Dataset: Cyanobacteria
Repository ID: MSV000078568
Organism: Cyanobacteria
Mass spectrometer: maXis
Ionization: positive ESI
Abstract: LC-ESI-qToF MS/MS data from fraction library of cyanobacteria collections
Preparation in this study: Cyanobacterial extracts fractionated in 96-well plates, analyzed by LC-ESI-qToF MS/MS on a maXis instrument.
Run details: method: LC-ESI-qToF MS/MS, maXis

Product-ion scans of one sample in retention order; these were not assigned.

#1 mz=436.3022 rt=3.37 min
m/e: 145.102 200.107 201.113 388.257 406.275 407.276 416.312 433.219 434.097 434.234
height: 0.32 1.00 0.34 0.46 0.84 0.37 0.31 0.40 0.33 0.35

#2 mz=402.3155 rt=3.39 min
m/e: 166.124 183.064 219.138 301.137 324.187 343.233 372.290 373.294 383.217 400.257
height: 0.90 0.23 0.32 0.22 0.23 0.23 1.00 0.26 0.23 0.22

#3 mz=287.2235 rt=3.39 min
m/e: 139.159 144.098 163.061 191.893 204.130 237.080 243.122 257.913 268.204 272.189
height: 0.52 0.54 0.54 0.60 0.61 0.54 0.57 0.63 0.54 1.00

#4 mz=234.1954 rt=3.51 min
m/e: 96.045 118.957 152.112 183.072 185.089 191.059 206.194 214.094 216.174 216.974
height: 1.00 0.29 0.26 0.25 0.34 0.25 0.25 0.25 0.25 0.29

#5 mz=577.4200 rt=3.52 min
m/e: 118.916 142.937 184.089 199.076 300.195 301.151 301.198 318.208 338.270 491.145
height: 0.09 0.09 0.09 0.11 1.00 0.09 0.12 0.09 0.15 0.10

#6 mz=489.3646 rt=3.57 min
m/e: 256.169 257.171 274.178 415.248 487.295
height: 1.00 0.20 0.11 0.03 0.05

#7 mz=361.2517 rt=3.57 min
m/e: 143.087 145.103 173.130 269.192 303.195 315.194 333.207 334.206 341.211 359.219
height: 0.28 0.31 0.30 0.29 0.53 0.44 1.00 0.71 0.30 0.84

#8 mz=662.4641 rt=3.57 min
m/e: 256.168 257.171 258.175 274.178 429.263 430.265
height: 1.00 0.21 0.03 0.09 0.54 0.16

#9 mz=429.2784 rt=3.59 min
m/e: 149.029 209.078 219.119 258.156 294.906 343.196 385.316 411.351 426.328 426.356
height: 0.86 0.80 0.85 0.89 0.79 1.00 0.79 0.83 0.82 0.85

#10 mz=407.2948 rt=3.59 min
m/e: 137.096 149.097 211.134 251.179 269.189 297.188 343.229 344.231 361.238 405.261
height: 0.47 0.32 0.42 0.32 0.63 0.39 1.00 0.36 0.50 0.37

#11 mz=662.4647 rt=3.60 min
m/e: 84.973 256.130 256.168 257.170 272.142 303.153 358.174 429.261 430.270 659.450
height: 0.06 0.10 1.00 0.26 0.08 0.06 0.07 0.71 0.20 0.07

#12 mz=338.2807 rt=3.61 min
m/e: 136.124 155.967 195.121 234.160 236.096 277.219 283.078 291.155 321.104 336.190
height: 0.73 0.63 0.70 0.63 0.65 0.93 0.64 1.00 0.64 0.90

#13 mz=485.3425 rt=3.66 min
m/e: 174.004 221.082 270.991 403.317 407.249 412.761 449.316 451.812 483.308 483.374
height: 0.16 0.19 0.17 0.18 0.17 0.16 0.30 0.16 1.00 0.24

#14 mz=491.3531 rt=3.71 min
m/e: 229.081 316.188 357.221 427.209 429.262 430.265 461.324 462.331 476.306 489.317
height: 0.34 0.41 0.42 0.34 0.33 0.43 1.00 0.39 0.35 0.57

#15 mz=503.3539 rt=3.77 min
m/e: 159.031 161.113 169.102 429.260 430.261 433.191 443.908 473.314 490.153 501.308
height: 0.27 0.26 0.28 1.00 0.30 0.27 0.26 0.35 0.30 0.33

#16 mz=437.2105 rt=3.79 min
m/e: 161.128 166.068 189.092 282.299 297.241 351.857 359.211 386.031 411.283 435.282
height: 1.00 0.70 0.65 0.63 0.70 0.64 0.64 0.65 0.65 0.88

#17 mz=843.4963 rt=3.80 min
m/e: 145.103 312.998 429.260 434.232 435.261 437.193 438.198 439.202 704.880 814.948
height: 0.04 0.03 0.03 0.04 0.03 1.00 0.29 0.10 0.03 0.04

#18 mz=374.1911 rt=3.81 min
m/e: 163.049 225.153 227.104 265.127 268.165 270.231 307.911 317.127 354.190 372.254
height: 0.81 0.89 0.80 1.00 0.84 0.95 0.81 0.94 0.95 0.83

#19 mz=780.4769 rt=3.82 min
m/e: 177.126 251.186 317.208 374.114 374.176 375.181 376.189 377.186 437.200 440.014
height: 0.03 0.04 0.03 0.04 1.00 0.18 0.16 0.05 0.04 0.03

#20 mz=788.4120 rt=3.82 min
m/e: 103.040 374.178 375.176 384.225 385.229 429.255 437.194 438.198 438.259 636.231
height: 0.08 0.16 0.10 0.26 0.07 0.13 1.00 0.42 0.07 0.08

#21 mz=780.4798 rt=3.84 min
m/e: 374.176 375.179 376.184 377.204
height: 1.00 0.24 0.13 0.03

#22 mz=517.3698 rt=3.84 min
m/e: 164.110 166.140 322.693 331.248 372.233 382.224 434.198 467.338 473.324 515.279
height: 0.48 0.50 0.50 0.49 0.54 0.48 0.49 0.48 1.00 0.61

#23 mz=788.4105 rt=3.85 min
m/e: 111.051 135.005 381.186 382.230 383.271 384.224 385.232 386.242 429.256 437.196
height: 0.10 0.10 0.09 0.08 0.11 1.00 0.20 0.09 0.10 0.19

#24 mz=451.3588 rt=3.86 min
m/e: 237.222 379.298 380.305 387.324 397.311 398.315 415.321 416.323 433.331 434.336
height: 0.48 0.59 0.33 0.19 0.60 0.34 1.00 0.30 0.74 0.31

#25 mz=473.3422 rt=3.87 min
m/e: 189.136 203.105 253.161 336.878 345.130 429.267 430.257 431.273 435.223 452.807
height: 0.19 0.16 0.16 0.16 0.16 1.00 0.40 0.20 0.18 0.18

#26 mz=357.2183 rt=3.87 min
m/e: 113.061 121.107 159.082 162.047 185.129 209.138 257.715 288.923 315.199 339.191
height: 0.87 0.80 0.80 1.00 0.82 0.90 0.87 0.87 0.90 0.88

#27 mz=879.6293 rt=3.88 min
m/e: 247.094 415.198 429.260 430.267 435.360 473.323 474.327 478.255 517.356 770.046
height: 0.11 0.12 0.30 0.14 0.11 1.00 0.33 0.11 0.15 0.11

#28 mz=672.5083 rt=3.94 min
m/e: 242.137 266.210 267.210 399.250 400.254 429.262 430.262 431.262 447.269 665.293
height: 0.05 0.83 0.18 0.08 0.06 1.00 0.26 0.11 0.07 0.05

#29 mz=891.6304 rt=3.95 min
m/e: 220.937 277.077 429.257 430.261 433.133 485.322 486.329 487.319 663.129 854.332
height: 0.13 0.11 0.53 0.24 0.11 1.00 0.19 0.14 0.12 0.11

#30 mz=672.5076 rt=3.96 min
m/e: 266.210 267.211 399.252 429.261 430.266 431.267 432.270 485.337 570.784
height: 1.00 0.10 0.06 0.99 0.32 0.05 0.05 0.04 0.03

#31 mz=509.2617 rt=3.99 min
m/e: 109.076 220.094 400.255 429.261 430.262 431.234 431.267 469.305 491.304 507.297
height: 0.07 0.07 0.08 1.00 0.32 0.07 0.16 0.08 0.06 0.07

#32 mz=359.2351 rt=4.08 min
m/e: 151.117 191.044 223.114 275.184 277.138 282.032 299.104 327.674 333.206 357.201
height: 0.49 0.50 0.51 0.57 0.51 0.50 0.58 0.56 1.00 0.66

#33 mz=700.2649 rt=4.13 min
m/e: 294.945 295.089 297.263 518.113 518.165 519.138 615.426 630.423 672.236 698.459
height: 0.69 0.48 0.48 0.55 0.63 1.00 0.50 0.50 0.87 0.48

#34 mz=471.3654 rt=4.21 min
m/e: 231.147 332.936 341.243 390.195 412.204 429.271 441.364 451.356 454.371 469.275
height: 0.91 0.76 0.88 0.82 0.79 0.85 0.76 0.75 0.78 1.00

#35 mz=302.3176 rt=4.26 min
m/e: 180.988 195.042 239.182 241.155 254.283 271.704 284.295 285.295 286.111 300.185
height: 0.16 0.13 0.14 0.13 0.16 0.13 1.00 0.21 0.12 0.12

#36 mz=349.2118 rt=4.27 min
m/e: 145.021 180.143 197.073 201.130 278.904 283.954 347.175 347.194 347.207 347.257
height: 0.58 0.60 0.56 0.55 0.55 0.63 0.70 0.70 1.00 0.79

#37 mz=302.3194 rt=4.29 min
m/e: 107.022 185.947 206.095 234.984 254.283 256.214 266.283 284.295 285.301 288.708
height: 0.08 0.08 0.08 0.07 0.17 0.08 0.07 1.00 0.21 0.09

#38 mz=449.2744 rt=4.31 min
m/e: 225.069 244.140 318.086 359.265 383.293 384.217 411.319 420.116 432.298 446.288
height: 0.88 0.90 0.77 0.86 0.94 0.80 0.91 0.81 1.00 0.91

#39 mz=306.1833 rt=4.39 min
m/e: 138.057 163.902 173.100 194.117 203.146 234.973 245.058 260.164 260.214 282.712
height: 0.10 0.08 0.10 0.09 0.14 0.09 0.09 1.00 0.07 0.08

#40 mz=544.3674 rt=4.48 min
m/e: 104.106 184.075 281.126 303.912 382.309 388.166 406.963 482.771 541.337 542.328
height: 0.42 1.00 0.27 0.31 0.28 0.33 0.29 0.32 0.36 0.28

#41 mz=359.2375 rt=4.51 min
m/e: 199.130 238.955 274.702 293.033 297.162 316.195 334.144 338.219 340.936 357.261
height: 0.37 0.38 0.37 0.43 0.40 0.36 0.34 0.35 0.39 1.00

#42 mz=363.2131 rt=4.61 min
m/e: 143.086 218.913 238.122 247.097 287.882 292.904 307.928 327.240 345.200 346.117
height: 0.86 0.80 0.84 0.91 0.82 0.89 0.96 1.00 0.91 0.86

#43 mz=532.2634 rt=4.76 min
m/e: 217.124 255.169 261.167 303.157 329.263 348.974 391.932 397.835 455.320 529.313
height: 0.69 0.83 0.69 0.70 0.67 0.81 0.67 0.73 1.00 0.81

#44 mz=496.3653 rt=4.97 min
m/e: 104.107 184.074 258.117 371.248 430.788 455.313 456.308 478.329 479.322 481.128
height: 0.21 1.00 0.10 0.09 0.12 0.41 0.15 0.11 0.12 0.09

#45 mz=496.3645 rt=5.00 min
m/e: 104.106 125.001 184.072 258.102 313.268 455.313 457.298 478.335 479.335 494.372
height: 0.20 0.18 1.00 0.12 0.20 0.13 0.21 0.18 0.18 0.12

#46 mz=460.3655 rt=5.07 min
m/e: 148.113 270.192 276.124 322.045 424.322 441.317 442.328 443.326 457.210 458.316
height: 0.53 0.52 0.48 0.47 0.72 0.50 1.00 0.66 0.76 0.64

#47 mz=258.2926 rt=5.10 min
m/e: 125.988 132.988 133.085 197.970 205.164 207.175 208.190 212.890 256.265 256.296
height: 0.46 0.48 0.47 0.49 0.48 0.48 0.48 0.46 1.00 0.65

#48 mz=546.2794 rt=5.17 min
m/e: 270.998 276.132 430.892 450.219 459.679 468.296 511.292 526.996 543.329 544.250
height: 0.78 0.76 0.81 0.92 0.82 0.75 1.00 0.83 0.81 0.92

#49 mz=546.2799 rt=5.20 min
m/e: 272.171 293.136 369.190 446.200 448.211 449.216 450.209 471.302 485.364 498.768
height: 0.58 0.52 0.56 1.00 0.62 0.67 0.54 0.56 0.53 0.54

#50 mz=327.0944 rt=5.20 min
m/e: 152.064 153.072 171.091 175.015 228.101 233.036 244.092 251.047 289.140 325.254
height: 0.68 0.56 0.30 0.33 0.30 0.52 0.27 1.00 0.33 0.30

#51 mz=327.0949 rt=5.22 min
m/e: 95.089 122.976 154.074 168.059 215.025 248.203 251.052 263.061 285.274 297.183
height: 0.24 0.22 0.20 0.33 1.00 0.21 0.59 0.21 0.26 0.22

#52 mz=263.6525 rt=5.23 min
m/e: 98.007 99.046 125.110 129.051 131.089 132.095 199.119 200.120 205.036 261.130
height: 0.20 1.00 0.21 0.20 0.23 0.23 0.35 0.46 0.20 0.29

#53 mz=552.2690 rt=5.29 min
m/e: 139.992 370.230 437.887 448.156 485.687 522.336 523.332 527.495 549.252 550.242
height: 0.17 0.14 0.18 0.17 0.16 0.20 0.16 0.16 1.00 0.26

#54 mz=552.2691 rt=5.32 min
m/e: 115.965 119.088 136.075 187.101 418.016 511.305 522.327 549.251 550.220 550.261
height: 0.50 0.59 0.68 0.53 0.50 0.74 0.57 1.00 0.74 0.56

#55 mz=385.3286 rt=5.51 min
m/e: 105.077 130.072 131.089 135.115 163.143 207.176 315.213 383.163 383.204 383.248
height: 0.54 0.57 0.59 0.50 0.54 0.54 0.67 1.00 0.52 0.62

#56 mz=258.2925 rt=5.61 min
m/e: 117.095 133.100 169.982 176.947 179.963 187.164 192.943 215.985 226.136 256.302
height: 0.56 0.44 0.50 0.51 0.48 0.48 0.45 0.47 0.51 1.00

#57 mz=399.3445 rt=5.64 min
m/e: 107.087 131.086 147.123 225.008 262.922 299.159 374.241 379.291 381.312 397.301
height: 0.63 0.49 0.44 0.44 0.48 1.00 0.48 0.58 0.68 0.53

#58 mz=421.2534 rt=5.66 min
m/e: 231.110 231.161 301.176 321.142 329.198 357.203 379.219 393.231 419.163 419.750
height: 0.38 0.39 0.36 1.00 0.36 0.40 0.36 0.56 0.38 0.35

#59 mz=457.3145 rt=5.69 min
m/e: 119.088 125.099 141.093 163.148 282.901 327.228 357.206 371.229 438.295 455.313
height: 0.46 0.39 0.38 0.38 0.40 0.62 0.40 0.39 0.39 1.00

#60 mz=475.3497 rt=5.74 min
m/e: 111.117 115.039 207.055 239.237 240.244 259.251 313.274 314.282 384.301 458.318
height: 0.26 0.23 0.22 0.75 0.43 0.23 1.00 0.26 0.23 0.32
